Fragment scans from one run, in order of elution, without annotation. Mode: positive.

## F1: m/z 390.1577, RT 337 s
287.191 100
367.141 98
225.150 79
385.149 67
371.245 61
227.127 53
372.243 48
388.238 48
245.142 43
261.170 38
243.161 37
388.263 34
201.144 31
305.197 30
269.176 29
239.161 28
369.175 28
380.841 27
223.061 27
199.174 26
371.040 26
254.236 26
289.159 25
349.223 24
249.146 24
335.288 24
371.864 24
254.100 23

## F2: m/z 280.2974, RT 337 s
280.300 100
209.163 10
261.174 9
172.065 9
237.048 8
147.115 8
109.097 8
257.030 8
76.935 8
263.231 7
145.065 7
253.250 7
274.895 7
125.091 7
223.180 7
210.963 6
220.876 6
256.883 6
131.103 6
143.102 6
96.126 5
149.133 5
253.114 5
269.010 5
241.126 5
163.161 5
151.857 5
181.117 4

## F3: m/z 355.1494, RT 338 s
355.152 100
142.939 23
331.194 12
313.184 10
314.237 6
179.141 6
331.150 6
91.053 6
165.160 6
136.125 6
201.150 6
338.295 5
314.187 5
171.006 5
275.185 5
348.182 5
334.163 5
165.124 5
247.171 5
167.138 5
313.293 5
353.258 5
226.220 5
309.258 4
338.078 4
352.156 4
173.119 4
183.962 4

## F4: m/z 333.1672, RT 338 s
253.214 100
331.209 24
249.102 13
254.221 13
325.229 13
149.062 12
253.245 12
192.100 12
175.025 12
325.696 12
291.203 11
105.042 11
161.004 11
227.065 11
313.194 10
331.063 9
272.206 9
331.240 9
331.146 9
147.113 9
133.095 9
215.102 9
309.135 9
313.225 9
196.832 8
177.109 8
223.124 8
150.060 8

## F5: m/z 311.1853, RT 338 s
85.103 100
295.230 99
195.107 71
139.116 65
179.106 61
233.194 60
243.101 55
252.155 54
309.188 53
171.109 52
109.099 51
169.122 51
86.104 50
100.118 49
128.153 48
268.268 46
273.261 46
175.088 45
175.151 45
234.192 45
218.098 45
159.009 44
211.139 43
263.083 43
113.125 42
155.107 41
282.293 41
138.104 40

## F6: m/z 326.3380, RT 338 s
326.343 100
111.112 16
280.060 10
279.251 10
137.132 10
246.118 10
323.169 9
133.095 9
97.102 9
281.852 9
292.196 9
247.208 9
123.118 8
324.219 8
296.169 8
237.082 8
285.293 8
226.038 8
153.096 8
125.102 7
177.130 7
249.074 7
303.142 7
311.228 7
145.053 6
201.076 6
203.176 6
245.148 6

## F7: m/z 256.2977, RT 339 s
256.299 100
239.196 7
121.066 7
200.059 6
192.194 6
219.120 6
219.173 6
99.109 6
127.076 6
95.085 6
119.099 6
221.185 6
159.028 5
212.208 5
224.112 5
175.146 4
204.093 4
201.158 4
225.108 4
253.032 4
193.202 4
147.118 4
125.094 4
183.170 4
216.122 4
247.140 4
147.134 4
211.182 3

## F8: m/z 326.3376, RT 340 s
326.342 100
268.267 11
289.224 9
244.133 9
171.119 9
267.270 9
314.675 9
183.075 8
173.127 8
282.089 8
116.969 8
127.110 8
287.122 8
306.283 8
113.093 7
134.092 7
283.086 7
175.107 7
302.159 7
296.183 7
308.146 7
133.084 7
206.194 7
178.997 6
273.113 6
160.989 6
282.281 6
292.271 6

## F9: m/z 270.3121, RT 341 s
270.315 100
156.175 7
141.097 6
207.216 5
251.164 5
159.191 5
95.085 5
158.188 4
177.130 4
186.228 4
233.167 4
165.127 4
219.202 4
252.209 4
90.053 4
185.157 4
93.071 3
169.161 3
254.277 3
247.227 3
203.028 3
253.171 3
268.311 3
193.163 3

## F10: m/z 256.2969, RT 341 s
256.299 100
137.132 34
101.063 24
225.126 23
95.085 21
135.110 20
217.169 19
191.171 18
219.205 18
139.069 18
163.146 17
211.206 17
217.080 17
221.172 16
141.128 16
97.069 15
161.093 15
240.276 14
239.197 13
216.172 12
193.191 12
235.895 11
237.229 11
111.075 10
240.221 9
125.995 7
146.052 4

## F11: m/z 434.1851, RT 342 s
411.172 100
393.160 92
243.161 60
331.214 59
223.135 36
313.210 35
287.186 34
413.168 30
412.176 30
225.149 29
332.217 26
261.169 23
402.163 20
394.166 20
387.164 19
305.195 19
259.162 18
244.163 16
369.131 16
231.132 16
429.181 14
269.180 13
168.104 13
218.143 13
297.242 13
393.671 12
431.164 12
312.134 11

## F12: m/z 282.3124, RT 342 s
282.314 100
97.100 15
207.215 8
97.059 7
96.089 7
260.156 7
95.085 6
109.103 6
199.178 6
190.951 6
232.128 6
147.117 6
86.099 6
226.750 6
83.084 6
263.144 6
237.189 6
266.106 6
85.095 5
111.118 5
265.159 5
241.209 5
139.144 5
112.121 5
151.113 5
185.103 5
247.236 5
107.036 4

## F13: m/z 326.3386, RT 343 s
326.341 100
109.101 12
268.273 12
179.084 11
129.051 11
195.138 10
155.112 10
159.113 10
199.119 10
162.100 9
298.159 9
199.041 9
291.193 9
266.148 9
113.059 8
123.114 8
189.105 8
290.175 8
137.089 8
192.182 8
265.182 7
214.070 7
127.139 7
307.182 7
285.275 7
154.095 7
286.191 6
280.120 6

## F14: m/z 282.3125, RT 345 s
282.315 100
97.102 13
81.066 13
175.143 13
237.217 12
161.128 12
225.251 11
235.097 11
125.060 11
264.248 11
271.120 11
188.036 10
121.097 10
240.236 10
92.056 10
195.082 9
169.125 9
171.116 8
263.186 8
265.234 8
105.069 8
95.083 7
163.138 7
232.204 7
193.130 7
199.148 6
146.052 4
209.989 4

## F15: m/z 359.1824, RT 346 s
148.987 100
359.186 31
107.081 8
312.141 6
166.992 6
340.280 6
340.247 6
133.111 5
85.101 5
206.040 5
357.372 5
111.116 5
339.227 5
173.053 4
279.235 4
280.190 4
188.020 4
294.247 4
319.103 4
149.989 4
161.131 4
213.150 4
357.156 4
151.015 4
277.226 4
282.279 4
305.232 4
205.121 4

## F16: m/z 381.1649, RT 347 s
381.168 100
363.199 5
379.253 5
379.653 4
212.212 4
177.087 4
310.312 3
105.071 3
203.099 3
134.091 3
223.100 3
252.231 3
379.224 3
327.797 3
99.045 3
252.165 3
339.155 3
245.119 3
256.166 3
321.282 3
360.689 3
152.956 3
155.901 3
263.167 3
281.100 3
295.269 3
313.221 3
171.111 2

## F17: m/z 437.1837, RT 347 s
437.187 100
357.241 56
435.237 36
435.279 34
341.264 32
269.173 31
223.134 29
313.201 28
375.238 27
358.234 24
395.153 22
381.166 21
243.161 21
123.078 20
308.076 20
435.243 20
211.136 19
228.185 19
393.166 19
370.277 19
376.135 19
245.070 18
385.699 18
420.250 18
394.156 18
268.172 17
413.169 17
182.069 17

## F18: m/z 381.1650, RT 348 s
381.169 100
379.211 8
349.684 5
109.099 5
379.245 5
185.024 5
145.099 5
363.306 4
231.141 4
174.112 4
211.205 4
321.183 4
155.100 4
267.150 4
379.146 4
213.197 4
348.119 4
282.273 4
297.245 3
292.339 3
181.082 3
355.184 3
300.245 3
341.151 3
320.969 3
339.217 3
183.140 3
165.081 3

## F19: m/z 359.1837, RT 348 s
148.988 100
99.081 17
357.344 16
150.986 16
159.116 11
302.211 10
321.193 10
217.165 10
259.130 10
130.980 9
166.999 9
339.206 9
111.112 9
149.014 9
352.156 9
243.136 9
256.156 9
273.044 9
201.161 8
213.037 8
357.197 8
97.098 8
357.379 8
90.973 8
260.185 8
290.226 8
198.124 7
149.985 7

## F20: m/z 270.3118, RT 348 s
270.314 100
90.054 43
155.110 19
252.205 18
268.299 12
169.122 12
98.980 12
213.119 12
251.202 11
95.089 11
139.109 11
253.196 10
100.988 10
238.153 10
257.074 10
239.075 9
156.107 9
98.998 9
223.208 9
254.217 9
211.145 9
141.125 8
254.185 8
267.163 8
135.105 8
89.906 8
121.104 8
171.103 8

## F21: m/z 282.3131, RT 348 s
282.316 100
264.204 7
98.103 7
155.055 7
262.186 6
97.100 6
107.086 6
212.088 6
271.126 6
243.131 6
245.191 6
111.112 5
83.082 5
129.089 5
117.070 5
244.102 5
207.098 4
183.115 4
267.172 4
131.071 4
124.922 4
280.300 3
201.924 3

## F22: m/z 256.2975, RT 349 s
256.300 100
219.208 4
157.121 4
97.102 3
97.069 3
215.105 2
113.129 2
127.148 2
165.160 2
186.155 2
223.121 2
141.125 2
243.154 2
111.112 2
158.103 2
129.092 2
149.133 2
239.226 2
103.073 2
150.133 2
169.151 2
131.101 2
198.071 2
125.098 2
204.105 2
95.083 2
167.145 2
239.195 2

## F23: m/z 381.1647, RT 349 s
381.169 100
212.228 8
211.202 7
275.195 7
379.240 6
367.185 5
321.254 5
341.673 5
107.088 5
212.207 5
109.099 5
285.082 4
187.123 4
96.975 4
370.178 4
315.183 4
105.067 4
337.237 4
338.340 4
185.092 4
276.187 4
153.163 4
159.114 4
174.126 4
378.816 4
243.120 4
333.225 4
351.190 3

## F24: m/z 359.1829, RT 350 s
148.988 100
149.988 21
357.251 21
150.987 19
155.139 14
217.143 13
277.187 12
97.100 12
218.144 12
314.318 12
320.167 11
125.097 11
349.119 11
283.285 10
151.978 10
153.086 10
199.131 10
338.352 10
107.075 10
313.151 10
328.136 10
83.048 9
169.128 9
357.394 9
166.994 9
173.092 9
357.278 9
113.095 8

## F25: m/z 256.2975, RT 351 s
256.300 100
121.101 3
164.059 3
240.156 3
137.125 2
155.100 2
136.144 2
95.081 2
129.078 2
219.212 2
237.224 2
85.099 2
240.280 2
135.110 2
110.103 2
218.210 2
150.136 2
181.155 2
163.138 2
254.182 2
199.170 2
219.167 2
109.105 2
114.064 2
155.144 2
254.204 2
186.085 2
167.146 2

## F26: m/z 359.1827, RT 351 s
148.986 100
359.184 22
357.289 16
163.143 13
270.144 13
279.039 13
265.263 13
97.098 12
126.100 12
147.031 12
125.096 12
274.127 12
315.211 12
330.154 12
295.187 12
349.696 12
189.146 11
217.147 11
341.224 11
306.196 11
166.994 10
235.143 10
150.986 10
171.132 10
245.182 10
257.138 10
342.270 9
255.214 9

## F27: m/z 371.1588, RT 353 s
371.161 100
282.277 27
329.191 19
327.205 14
346.210 14
369.169 13
161.136 12
326.309 11
129.090 10
127.069 9
275.149 9
275.094 9
208.220 9
281.246 9
107.090 9
263.231 9
268.277 9
202.207 9
215.143 9
217.144 9
143.064 8
336.313 8
336.338 8
342.152 8
214.250 8
313.183 8
227.122 8
369.233 8

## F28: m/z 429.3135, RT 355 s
307.281 100
272.176 97
287.055 96
395.292 93
419.187 91
328.122 88
376.678 85
301.063 84
372.160 82
247.074 78
301.215 78
310.060 78
426.220 78
263.186 77
387.228 76
409.162 74
410.306 73
215.134 70
208.944 69
195.135 68
210.145 68
427.240 68
111.039 66
211.938 66
244.102 66
361.211 66
427.354 66
225.120 65

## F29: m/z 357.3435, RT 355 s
296.294 100
297.296 58
148.986 20
105.070 12
321.262 11
275.182 10
298.301 10
355.267 10
239.229 10
161.136 9
265.250 9
107.067 9
263.080 9
339.169 9
339.295 9
327.128 9
297.232 8
189.121 8
89.060 8
148.058 8
299.226 8
301.198 8
317.179 8
197.131 8
97.065 7
109.101 7
149.099 7
302.260 7

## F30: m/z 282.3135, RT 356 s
282.316 100
242.128 7
258.180 6
131.005 6
193.172 6
95.085 5
169.156 5
280.154 5
249.162 5
261.153 5
277.939 4
243.139 4
205.192 4
89.060 4
240.267 4
265.143 4
199.125 3
175.966 3
147.905 3
203.150 2

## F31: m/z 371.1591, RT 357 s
371.163 100
268.271 17
369.165 13
121.106 11
328.197 9
317.232 9
181.117 9
347.205 9
368.273 8
129.085 8
209.050 8
355.061 8
135.117 8
280.230 8
308.167 7
308.297 7
209.073 7
109.101 7
301.184 7
99.081 7
137.093 7
333.246 7
337.280 7
215.102 7
353.262 7
321.129 6
329.198 6
369.233 6

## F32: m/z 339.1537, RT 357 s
339.159 100
296.298 42
142.936 17
153.096 10
97.102 9
337.196 8
299.215 8
209.151 8
319.270 8
95.091 7
337.232 7
158.073 7
187.093 7
211.211 7
296.354 7
272.120 7
227.188 7
316.184 6
337.103 6
297.290 6
322.247 6
321.236 6
292.189 5
291.149 5
254.274 5
315.219 4
336.988 4
323.255 4

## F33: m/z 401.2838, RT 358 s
401.287 100
296.293 48
297.301 26
151.096 18
319.285 17
399.362 16
320.284 16
399.191 15
399.306 8
89.058 8
135.089 8
125.100 8
96.087 7
209.047 7
295.991 7
91.055 7
109.066 7
396.111 7
148.982 7
347.262 7
399.408 7
132.083 6
359.171 6
133.083 6
357.247 6
197.078 6
277.140 6
90.064 6

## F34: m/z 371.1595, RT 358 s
371.163 100
369.179 14
257.231 14
317.654 14
225.048 13
107.069 12
91.056 12
109.101 11
238.180 11
320.203 11
344.194 11
129.087 11
209.186 11
347.204 11
335.288 11
192.854 10
228.095 10
329.192 10
213.159 10
166.172 10
171.103 10
268.261 10
308.170 10
325.959 10
347.169 10
239.167 10
281.247 10
333.141 10

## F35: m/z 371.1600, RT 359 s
371.163 100
347.199 17
268.261 15
353.274 13
269.275 12
351.279 12
369.163 12
131.092 12
355.263 11
215.175 11
256.215 11
369.282 11
107.075 10
335.215 10
145.092 9
335.291 9
326.142 9
345.210 9
355.289 9
297.194 9
352.156 9
184.197 8
127.105 8
269.239 8
195.135 8
181.120 8
242.255 8
255.103 8

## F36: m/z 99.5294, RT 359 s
88.021 100
80.936 97
97.008 95
91.024 89
74.935 65

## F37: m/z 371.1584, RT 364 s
371.163 100
109.099 21
353.269 17
328.201 15
145.097 13
324.175 12
349.201 12
369.164 11
113.093 11
169.158 11
229.999 10
237.226 10
313.185 10
369.240 10
135.119 10
346.247 10
251.237 10
359.190 10
184.138 10
120.096 9
353.229 9
123.114 9
326.304 9
268.280 9
275.097 9
335.284 9
369.298 9
163.115 9

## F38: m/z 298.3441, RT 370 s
298.346 100
109.105 9
276.716 8
123.116 8
242.119 7
108.091 7
185.049 7
211.067 7
155.068 6
85.064 6
259.143 6
256.268 6
223.198 6
240.243 6
191.111 5
209.148 5
203.182 5
284.132 5
296.331 5
186.215 5
205.186 5
200.865 4
278.218 4
151.103 4
150.007 4
282.246 4
165.132 3
296.087 3

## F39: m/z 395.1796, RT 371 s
395.184 100
166.085 10
133.089 9
193.194 8
355.175 8
393.256 8
356.329 8
333.281 8
109.060 7
176.119 7
376.175 7
184.076 7
201.997 7
378.247 7
393.213 7
313.271 7
361.169 7
361.272 7
194.097 6
355.117 6
356.217 6
173.134 6
353.128 6
375.219 6
142.935 6
86.101 5
219.090 5
359.111 5

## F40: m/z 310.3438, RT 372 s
310.345 100
291.142 7
214.064 7
153.168 7
293.167 7
308.335 7
135.042 7
166.139 7
111.010 6
291.166 6
269.141 6
273.176 6
97.101 6
161.093 6
251.230 6
292.200 5
207.041 5
181.155 5
250.216 5
292.247 5
267.173 5
293.208 5
139.151 4
175.007 4
175.951 3

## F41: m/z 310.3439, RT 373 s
310.347 100
246.199 12
135.043 11
97.098 11
193.122 11
305.716 11
299.133 10
161.102 10
229.028 10
219.183 10
269.252 10
135.112 9
111.117 8
111.079 8
174.136 8
114.107 8
308.335 7
268.306 7
190.171 7
291.204 7
298.153 7
270.246 7
139.071 7
139.144 7
263.138 6
292.166 6
261.188 6
269.171 6

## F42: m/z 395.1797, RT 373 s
395.184 100
353.177 17
302.183 12
372.237 12
266.246 11
174.126 11
310.179 11
294.115 11
143.066 10
175.152 10
391.286 10
374.753 10
287.122 9
156.145 9
228.739 9
257.056 9
173.129 9
197.134 8
379.313 8
392.117 8
237.214 8
311.253 8
351.332 8
373.213 8
109.064 8
356.187 8
352.235 8
295.194 8

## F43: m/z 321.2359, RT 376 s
321.241 100
240.116 12
99.115 10
197.083 10
281.242 10
213.148 10
227.113 10
199.165 10
311.723 10
241.061 9
125.134 9
245.226 9
309.671 9
243.067 9
281.204 8
215.166 8
255.090 8
263.112 8
263.228 8
297.133 8
319.231 8
211.156 8
304.221 8
91.051 7
98.984 7
123.118 7
212.176 7
219.211 6

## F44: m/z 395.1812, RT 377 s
395.182 100
299.187 30
375.157 26
361.211 24
393.163 24
387.221 22
393.204 22
240.124 21
170.118 21
252.117 21
326.170 20
133.082 19
373.197 19
271.084 19
358.726 19
300.135 18
317.296 18
89.075 18
351.189 17
353.139 17
393.297 17
265.117 17
141.163 16
159.976 16
323.312 16
335.160 16
325.165 16
217.126 15

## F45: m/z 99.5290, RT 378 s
88.531 100
90.507 74
90.529 63

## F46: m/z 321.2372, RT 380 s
321.241 100
319.227 7
263.241 6
83.082 6
303.228 5
304.224 5
235.122 5
153.123 5
261.047 4
217.018 4
229.193 4
151.108 4
246.233 4
109.103 4
271.130 4
126.131 4
143.102 4
175.143 4
319.178 3
209.039 3
259.980 3
281.244 3
194.063 2
256.137 2
267.967 2
303.167 1

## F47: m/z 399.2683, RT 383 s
399.270 100
309.278 21
397.238 10
183.173 9
201.182 9
397.734 6
227.128 5
339.169 5
255.229 5
296.290 5
397.193 5
217.088 4
129.054 4
397.285 4
310.279 4
97.103 4
319.281 3
91.047 3
125.045 3
321.225 3
221.095 3
251.170 3
382.197 3
365.273 3
355.657 3
109.102 3
95.054 3
119.079 3

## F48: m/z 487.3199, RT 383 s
487.325 100
485.284 21
485.342 11
239.170 9
358.146 7
151.032 7
417.167 7
195.013 6
445.264 6
134.048 6
135.084 6
85.112 6
152.113 6
184.084 6
205.144 6
287.145 6
453.800 6
371.243 6
469.327 6
470.359 6
175.106 6
254.144 6
480.139 6
279.158 6
290.182 6
291.156 6
210.113 5
217.144 5

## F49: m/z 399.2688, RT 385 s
399.270 100
309.279 49
310.281 18
397.236 17
285.115 14
183.176 11
258.081 10
219.190 10
367.254 10
271.231 9
313.236 9
345.111 9
165.037 8
209.194 8
296.283 8
244.074 8
165.088 8
257.141 8
255.103 8
177.132 8
271.077 8
245.054 8
285.179 8
383.268 7
146.021 7
157.966 7
201.189 7
239.233 7

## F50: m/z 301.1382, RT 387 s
301.139 100
299.350 48
279.155 23
103.036 20
238.958 20
121.101 19
240.233 19
181.159 19
219.043 18
111.120 17
283.264 17
125.107 17
122.054 17
237.210 16
299.229 16
181.989 15
217.159 15
245.072 15
281.234 15
130.116 14
194.099 14
224.210 14
127.894 13
135.117 13
189.102 12
171.121 11
109.103 11
263.082 11

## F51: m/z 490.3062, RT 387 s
490.312 100
488.320 8
482.794 7
488.361 7
453.303 6
419.186 6
487.346 6
487.302 5
488.349 5
332.175 5
89.079 5
269.131 5
462.784 5
464.799 5
171.079 5
327.217 5
196.051 5
312.264 4
480.854 4
255.058 4
383.155 4
484.242 4
186.122 4
222.129 4
333.210 4
488.258 4
311.189 4
109.103 4

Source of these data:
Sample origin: Homo sapiens
Acquired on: maXis
Study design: Molecular traces left on hands and phones were sampled from volunteers, repeated 4 months after a first collection. The study asks how stable personal skin and lifestyle chemistry is on hands and phones over time.
Time: 4 months after first collection (Time2)
Method: maXis Impact, ESI positive
Extract: ethanol-water (1:1)
Material: hand skin swab
Data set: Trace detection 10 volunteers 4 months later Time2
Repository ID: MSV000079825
